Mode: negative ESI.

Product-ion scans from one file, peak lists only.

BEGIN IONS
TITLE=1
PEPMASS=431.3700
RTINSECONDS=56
73.027 31
61.985 64
59.013 999
END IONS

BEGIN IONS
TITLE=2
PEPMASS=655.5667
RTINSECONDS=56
595.577 26
61.987 999
END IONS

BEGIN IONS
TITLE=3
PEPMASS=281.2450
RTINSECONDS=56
263.238 87
263.234 87
207.033 87
171.130 87
162.023 443
154.039 76
114.984 87
110.975 999
107.050 76
83.948 265
82.958 178
81.951 817
77.013 76
61.985 443
59.012 265
59.010 87
END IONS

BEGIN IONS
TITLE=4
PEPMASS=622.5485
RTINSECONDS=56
562.513 999
532.501 200
364.360 42
338.339 82
223.164 38
205.158 35
59.012 117
END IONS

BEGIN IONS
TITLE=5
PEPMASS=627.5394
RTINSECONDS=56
567.543 31
61.987 999
END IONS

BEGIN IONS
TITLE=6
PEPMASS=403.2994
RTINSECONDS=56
290.898 81
196.909 31
112.985 108
68.993 999
END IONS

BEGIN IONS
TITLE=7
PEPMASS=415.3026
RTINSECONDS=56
59.012 999
END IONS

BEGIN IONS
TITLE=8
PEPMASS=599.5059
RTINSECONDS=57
539.517 47
61.985 999
END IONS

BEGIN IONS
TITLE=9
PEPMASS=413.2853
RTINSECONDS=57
277.178 47
110.973 27
61.984 27
59.012 999
END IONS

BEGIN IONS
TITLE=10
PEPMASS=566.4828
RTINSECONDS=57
564.733 90
552.487 999
518.492 90
491.478 26
382.322 60
366.329 120
341.309 60
340.315 60
323.303 60
295.297 90
284.268 29
242.208 90
242.204 60
234.184 29
210.199 29
210.180 60
196.911 26
163.025 26
END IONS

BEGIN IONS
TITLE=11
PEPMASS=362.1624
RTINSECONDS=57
277.183 999
79.954 37
61.987 303
60.014 34
59.011 469
END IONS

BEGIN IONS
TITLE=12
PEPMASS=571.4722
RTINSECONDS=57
511.489 28
61.985 999
END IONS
